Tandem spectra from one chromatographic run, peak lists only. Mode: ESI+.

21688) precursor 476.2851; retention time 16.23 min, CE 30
<pre>
59.060,0.43
74.096,0.65
74.912,0.38
88.112,1.00
102.128,0.43
</pre>

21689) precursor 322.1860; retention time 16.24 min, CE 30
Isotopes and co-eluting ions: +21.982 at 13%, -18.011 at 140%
<pre>
51.021,0.75
92.051,0.70
263.183,1.00
292.268,0.78
</pre>

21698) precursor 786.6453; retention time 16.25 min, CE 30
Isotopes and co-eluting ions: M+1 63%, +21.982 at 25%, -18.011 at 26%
<pre>
99.097,0.11
184.073,1.00
238.254,0.15
250.253,0.65
588.567,0.16
</pre>

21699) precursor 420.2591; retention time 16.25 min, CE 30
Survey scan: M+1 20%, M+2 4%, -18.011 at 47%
<pre>
59.060,0.68
59.625,0.44
88.112,1.00
146.229,0.40
</pre>

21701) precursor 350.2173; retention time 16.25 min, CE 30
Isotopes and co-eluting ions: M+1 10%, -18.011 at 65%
<pre>
69.077,0.98
162.511,1.00
169.240,0.88
</pre>

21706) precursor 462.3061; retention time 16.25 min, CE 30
<pre>
59.060,0.22
88.112,1.00
102.128,0.29
112.023,0.20
</pre>

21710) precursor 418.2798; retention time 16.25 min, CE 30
<pre>
59.060,0.38
74.096,0.28
88.112,1.00
247.051,0.21
</pre>

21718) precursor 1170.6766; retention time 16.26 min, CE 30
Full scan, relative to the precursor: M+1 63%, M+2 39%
<pre>
160.793,0.83
381.058,0.84
591.996,1.00
</pre>

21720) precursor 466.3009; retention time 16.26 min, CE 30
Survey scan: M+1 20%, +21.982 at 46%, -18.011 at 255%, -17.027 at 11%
<pre>
67.035,0.65
74.096,0.78
88.112,1.00
102.127,0.60
192.077,0.74
</pre>

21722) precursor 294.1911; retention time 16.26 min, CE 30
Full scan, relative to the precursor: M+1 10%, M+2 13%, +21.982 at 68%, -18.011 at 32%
<pre>
61.253,0.71
67.045,0.82
112.358,1.00
141.744,0.70
279.046,0.73
</pre>

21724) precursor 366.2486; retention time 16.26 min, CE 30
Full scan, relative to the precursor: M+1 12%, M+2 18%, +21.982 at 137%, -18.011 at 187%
<pre>
52.642,0.83
56.172,0.79
69.520,0.98
83.456,0.92
100.083,0.90
102.170,0.92
110.223,0.92
214.477,1.00
217.360,0.95
</pre>

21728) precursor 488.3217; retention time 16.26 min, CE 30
<pre>
58.049,0.25
64.895,0.24
74.058,0.20
88.112,1.00
171.899,0.24
</pre>

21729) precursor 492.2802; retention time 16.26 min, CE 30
<pre>
59.060,0.26
61.786,0.11
70.617,0.11
88.112,0.31
92.755,0.11
94.636,0.11
102.127,1.00
211.636,0.13
280.557,0.12
</pre>

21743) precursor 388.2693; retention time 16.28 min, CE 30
<pre>
59.060,0.12
88.112,1.00
172.082,0.12
201.076,0.14
</pre>

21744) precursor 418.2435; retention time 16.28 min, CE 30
<pre>
59.060,0.53
74.097,0.35
82.879,0.35
88.112,1.00
102.128,0.40
119.913,0.39
215.974,0.35
</pre>

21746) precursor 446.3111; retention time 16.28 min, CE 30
<pre>
59.060,0.26
88.112,1.00
102.128,0.20
411.051,0.17
</pre>

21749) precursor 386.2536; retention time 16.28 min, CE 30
<pre>
76.966,0.16
88.112,1.00
97.065,0.18
102.128,0.35
</pre>

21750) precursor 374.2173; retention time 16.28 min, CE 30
<pre>
88.112,1.00
99.044,0.33
99.053,0.26
102.128,0.31
</pre>

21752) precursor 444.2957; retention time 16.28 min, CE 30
<pre>
88.112,1.00
89.917,0.28
96.782,0.27
102.128,0.30
190.296,0.26
</pre>

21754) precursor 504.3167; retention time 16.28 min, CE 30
<pre>
59.060,0.30
65.239,0.23
88.112,1.00
88.619,0.20
113.508,0.26
156.564,0.28
443.229,0.22
</pre>

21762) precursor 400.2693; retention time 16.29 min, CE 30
<pre>
50.923,0.25
79.038,0.29
83.908,0.29
88.112,1.00
96.132,0.34
96.991,0.28
102.128,0.38
141.124,0.29
</pre>

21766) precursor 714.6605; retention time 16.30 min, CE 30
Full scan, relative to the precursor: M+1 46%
<pre>
87.034,0.74
92.199,0.67
93.634,0.67
102.630,0.68
113.060,1.00
334.810,0.69
</pre>

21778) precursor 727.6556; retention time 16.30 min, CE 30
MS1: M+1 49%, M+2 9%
<pre>
135.156,0.94
217.746,1.00
252.246,0.87
354.966,0.97
</pre>

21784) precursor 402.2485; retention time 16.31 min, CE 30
<pre>
55.952,0.31
65.008,0.26
87.866,0.27
88.112,1.00
102.128,0.58
108.035,0.29
195.934,0.32
</pre>

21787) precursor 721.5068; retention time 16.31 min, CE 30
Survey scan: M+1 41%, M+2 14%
<pre>
113.979,0.88
129.944,0.92
227.870,0.91
311.339,0.92
424.927,1.00
</pre>

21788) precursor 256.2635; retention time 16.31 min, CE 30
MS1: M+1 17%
<pre>
110.041,0.16
111.045,0.15
115.860,0.17
256.262,1.00
</pre>

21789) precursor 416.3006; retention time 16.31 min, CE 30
<pre>
51.186,0.32
67.245,0.28
88.112,1.00
88.840,0.29
100.558,0.32
170.668,0.30
223.568,0.30
248.760,0.31
308.695,0.34
</pre>

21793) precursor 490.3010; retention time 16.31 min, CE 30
<pre>
59.060,0.30
71.214,0.18
80.243,0.19
88.112,1.00
94.445,0.19
102.128,0.25
189.333,0.18
</pre>

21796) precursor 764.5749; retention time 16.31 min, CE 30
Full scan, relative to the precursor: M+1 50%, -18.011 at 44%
<pre>
102.128,1.00
117.117,0.06
179.911,0.05
471.535,0.06
501.475,0.06
</pre>

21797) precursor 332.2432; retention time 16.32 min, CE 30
<pre>
60.467,0.42
88.112,1.00
169.087,0.69
</pre>

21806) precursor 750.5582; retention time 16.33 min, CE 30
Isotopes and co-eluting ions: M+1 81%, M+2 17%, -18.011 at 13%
<pre>
88.112,1.00
</pre>

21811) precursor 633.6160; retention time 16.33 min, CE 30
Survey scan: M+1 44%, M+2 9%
<pre>
77.733,0.88
88.112,1.00
95.655,0.78
117.229,0.82
168.673,0.95
504.944,0.97
</pre>

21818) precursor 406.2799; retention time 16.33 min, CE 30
<pre>
69.962,0.63
88.112,1.00
107.772,0.74
117.784,0.66
197.508,0.69
335.997,0.82
</pre>

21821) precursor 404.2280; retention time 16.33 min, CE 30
<pre>
59.005,0.27
59.061,0.32
88.112,1.00
116.093,0.26
</pre>

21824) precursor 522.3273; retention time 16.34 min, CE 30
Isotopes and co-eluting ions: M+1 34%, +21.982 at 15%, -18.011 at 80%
<pre>
65.031,0.94
88.112,0.91
99.044,1.00
102.128,0.86
123.080,0.80
</pre>

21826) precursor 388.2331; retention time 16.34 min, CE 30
<pre>
74.640,0.21
88.112,1.00
154.810,0.21
158.314,0.22
361.454,0.19
</pre>

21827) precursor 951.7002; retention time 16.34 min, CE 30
<pre>
105.957,0.43
132.955,0.48
250.254,1.00
413.428,0.54
</pre>

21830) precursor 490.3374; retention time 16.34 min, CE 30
<pre>
59.060,0.97
60.985,0.38
88.112,1.00
120.051,0.45
236.077,0.42
297.237,0.35
</pre>

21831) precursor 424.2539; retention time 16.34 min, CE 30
<pre>
52.816,0.60
55.450,0.63
84.358,0.58
88.112,0.64
88.493,0.56
93.565,0.69
107.987,0.62
133.085,1.00
162.767,0.64
</pre>

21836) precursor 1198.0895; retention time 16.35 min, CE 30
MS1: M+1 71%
<pre>
128.893,0.08
203.888,0.08
587.255,0.07
610.540,1.00
611.545,0.92
857.071,0.07
</pre>

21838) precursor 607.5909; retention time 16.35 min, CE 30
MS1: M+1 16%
<pre>
87.003,0.16
109.100,0.19
299.258,0.62
300.261,0.85
301.265,0.54
346.335,0.36
347.338,0.88
348.341,0.67
419.348,0.18
439.202,0.39
495.266,1.00
524.257,0.17
551.332,0.43
572.553,0.87
</pre>

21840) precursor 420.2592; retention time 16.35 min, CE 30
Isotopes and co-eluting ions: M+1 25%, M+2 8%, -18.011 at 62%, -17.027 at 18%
<pre>
71.050,0.65
88.112,1.00
197.053,0.65
296.678,0.56
</pre>

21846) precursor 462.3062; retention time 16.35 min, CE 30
<pre>
88.112,1.00
102.128,0.82
206.998,0.50
209.796,0.51
278.862,0.55
435.752,0.56
</pre>

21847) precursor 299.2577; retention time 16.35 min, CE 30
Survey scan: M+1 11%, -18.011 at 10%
<pre>
148.020,0.85
204.016,0.74
238.167,0.72
286.249,0.77
299.261,1.00
</pre>

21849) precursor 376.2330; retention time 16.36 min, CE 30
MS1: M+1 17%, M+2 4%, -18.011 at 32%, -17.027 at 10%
<pre>
59.060,0.52
88.112,1.00
99.044,0.42
106.066,0.31
319.058,0.35
</pre>

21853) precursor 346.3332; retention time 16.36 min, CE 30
<pre>
50.862,0.33
56.248,0.40
62.501,0.34
64.099,0.36
97.064,0.44
111.671,0.33
141.257,0.35
146.196,0.43
346.333,1.00
</pre>

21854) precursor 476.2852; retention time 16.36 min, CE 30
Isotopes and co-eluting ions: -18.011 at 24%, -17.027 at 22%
<pre>
59.060,0.72
69.941,0.64
88.112,1.00
119.054,0.51
123.080,0.63
227.154,0.51
307.303,0.55
</pre>

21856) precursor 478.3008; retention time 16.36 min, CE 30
<pre>
59.060,0.10
88.112,1.00
284.910,0.07
398.868,0.07
</pre>

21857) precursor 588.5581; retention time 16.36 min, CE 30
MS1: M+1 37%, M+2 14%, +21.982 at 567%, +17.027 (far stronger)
<pre>
88.112,0.28
95.085,0.37
299.258,1.00
346.332,0.85
570.547,0.33
</pre>

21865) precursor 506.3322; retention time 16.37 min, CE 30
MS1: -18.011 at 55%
<pre>
88.112,1.00
113.059,0.29
</pre>

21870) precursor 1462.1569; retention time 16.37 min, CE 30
<pre>
308.294,0.04
577.555,0.89
578.559,0.10
603.571,1.00
604.576,0.10
</pre>

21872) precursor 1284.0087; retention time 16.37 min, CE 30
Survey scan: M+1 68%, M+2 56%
<pre>
299.259,0.98
452.191,0.97
747.565,0.91
747.773,0.92
1094.174,1.00
</pre>

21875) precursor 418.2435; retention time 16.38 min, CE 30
<pre>
59.060,0.38
88.112,1.00
118.383,0.31
219.682,0.28
</pre>

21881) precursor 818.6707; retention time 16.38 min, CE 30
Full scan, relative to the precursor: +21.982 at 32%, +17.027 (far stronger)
<pre>
96.454,0.30
121.218,0.35
136.680,0.36
184.074,1.00
499.054,0.42
638.609,0.68
</pre>

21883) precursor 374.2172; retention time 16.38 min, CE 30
<pre>
59.060,0.42
74.096,0.38
88.112,1.00
102.127,0.30
199.883,0.28
</pre>

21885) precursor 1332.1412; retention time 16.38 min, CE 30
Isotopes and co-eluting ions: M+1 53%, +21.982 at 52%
<pre>
326.950,0.79
373.309,0.83
387.396,0.82
525.637,0.78
1256.482,1.00
</pre>

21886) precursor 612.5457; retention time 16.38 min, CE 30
<pre>
83.988,0.19
193.007,0.21
591.596,0.25
612.548,1.00
</pre>

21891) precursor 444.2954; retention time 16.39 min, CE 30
<pre>
50.160,0.33
70.784,0.39
88.112,1.00
102.127,0.50
103.216,0.41
122.748,0.36
130.815,0.45
</pre>

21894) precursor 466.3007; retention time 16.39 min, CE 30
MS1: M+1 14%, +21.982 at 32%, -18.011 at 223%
<pre>
88.112,1.00
99.044,0.70
164.172,0.55
287.246,0.52
</pre>

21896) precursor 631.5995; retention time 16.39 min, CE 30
<pre>
83.085,0.61
95.085,0.85
109.101,1.00
135.116,0.65
322.903,0.51
363.366,0.50
414.834,0.53
</pre>

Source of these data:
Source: Caenorhabditis elegans
Mass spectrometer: Thermo Orbitrap ID-X Tribrid
Material: whole worms (day 1 adults)
Genotype: osm-8(dr170) mutant
Medium: NGM plates with OP50, 51 mM NaCl
Time: day 1 adult
Method: positive mode lipidomics, C18
Sample: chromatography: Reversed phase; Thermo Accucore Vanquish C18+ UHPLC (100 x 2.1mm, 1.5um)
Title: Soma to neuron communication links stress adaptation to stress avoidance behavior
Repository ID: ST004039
